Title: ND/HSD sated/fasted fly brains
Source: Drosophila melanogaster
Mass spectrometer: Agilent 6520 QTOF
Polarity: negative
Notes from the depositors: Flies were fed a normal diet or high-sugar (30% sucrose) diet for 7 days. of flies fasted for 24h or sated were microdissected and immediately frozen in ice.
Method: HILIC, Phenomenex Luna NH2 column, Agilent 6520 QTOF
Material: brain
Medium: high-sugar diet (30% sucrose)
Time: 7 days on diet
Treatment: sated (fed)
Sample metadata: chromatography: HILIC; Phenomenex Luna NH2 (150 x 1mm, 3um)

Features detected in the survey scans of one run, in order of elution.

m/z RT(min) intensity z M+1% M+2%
623.573 2.77 1.1e3 - - -
134.047 2.77 7.8e2 - - -
828.521 2.80 7.6e2 - - -
810.536 2.82 1.3e3 - - -
824.518 2.83 1.1e3 1 55 98
466.330 2.83 8.0e2 - - -
752.550 2.85 9.8e2 - - -
748.555 2.85 9.2e2 - - -
798.500 2.87 1.6e3 1 45 -
255.232 2.88 3.1e3 - - -
674.511 2.88 2.0e3 1 39 -
253.218 2.88 1.4e3 - - -
797.509 2.88 1.2e3 - - -
1176.236 2.88 1.1e3 - - -
1010.029 2.88 8.1e2 - - -
660.461 2.90 3.2e3 1 43 -
684.460 2.90 1.2e3 - - -
796.490 2.90 9.1e2 - - -
662.472 2.92 2.0e3 1 41 -
800.493 2.93 1.2e3 - - -
796.477 2.93 8.1e2 - - -
635.409 2.98 2.9e3 1 56 17
174.955 2.98 1.5e3 - - -
151.042 2.98 1.3e3 - - -
176.927 2.98 7.8e2 - - -
59.015 3.00 2.2e3 - - -
156.948 3.00 1.1e3 - - -
199.169 3.00 8.8e2 - - -
212.910 3.00 7.8e2 - - -
281.266 3.02 3.4e3 - - -
278.248 3.02 2.3e3 - - -
270.880 3.02 1.1e3 - - -
152.935 3.02 7.7e2 - - -
208.070 3.03 1.4e3 - - -
247.056 3.03 7.7e2 - - -
696.310 3.05 1.4e3 - - -
176.047 3.05 1.3e3 - - -
212.077 3.05 8.8e2 - - -
233.043 3.05 8.0e2 - - -
279.244 3.05 7.8e2 - - -
697.297 3.07 1.0e3 - - -
710.522 3.07 7.7e2 - - -
583.367 3.08 3.3e3 1 41 16
609.380 3.08 1.1e3 - - -
709.528 3.10 1.6e3 - - -
156.948 3.10 1.2e3 - - -
235.180 3.12 1.6e3 - - -
192.903 3.12 1.0e3 - - -
1034.991 3.12 8.8e2 - - -
173.958 3.13 1.7e3 - - -
681.494 3.13 1.6e3 1 49 -
210.913 3.13 1.5e3 - - -
282.276 3.13 9.6e2 - - -
285.099 3.15 1.6e3 - - -
132.936 3.15 1.2e3 - - -
697.468 3.15 7.9e2 - - -
254.906 3.17 7.6e2 - - -
527.308 3.20 9.5e2 - - -
629.466 3.22 2.9e3 1 47 -
233.040 3.22 8.2e2 - - -
653.460 3.23 8.0e2 - - -
1001.250 3.25 1.8e3 1 55 -
243.062 3.25 9.4e2 - - -
258.920 3.25 9.0e2 - - -
713.500 3.27 1.6e3 - - -
603.450 3.27 1.3e3 1 48 -
677.525 3.27 9.8e2 - - -
247.052 3.27 7.6e2 - - -
596.334 3.28 1.9e3 1 42 -
691.980 3.28 7.7e2 - - -
215.037 3.30 1.2e3 - - -
279.038 3.30 9.9e2 - - -
812.578 3.32 3.2e3 - - -
235.183 3.32 1.4e3 - - -
649.492 3.32 8.2e2 - - -
176.044 3.33 1.3e3 - - -
828.566 3.33 1.3e3 1 62 -
494.361 3.33 1.2e3 1 36 -
177.040 3.33 8.0e2 - - -
813.583 3.37 1.6e3 - - -
790.560 3.38 1.7e3 - - -
482.314 3.38 8.4e2 - - -
836.428 3.40 8.3e2 - - -
235.180 3.42 1.4e3 - - -
782.530 3.42 9.2e2 - - -
489.279 3.42 8.2e2 1 39 -
804.407 3.43 2.9e3 1 55 -
792.495 3.43 1.2e3 - - -
721.628 3.43 8.1e2 - - -
758.536 3.45 2.1e3 1 52 -
778.510 3.45 1.3e3 1 48 63
281.254 3.47 2.0e3 - - -
500.273 3.48 1.4e3 - - -
767.520 3.52 1.0e3 - - -
279.233 3.55 1.7e3 - - -
193.054 3.55 1.3e3 - - -
498.260 3.56 1.7e3 - - -
261.056 3.56 7.7e2 - - -
356.134 3.58 1.0e3 - - -
754.555 3.58 9.5e2 - - -
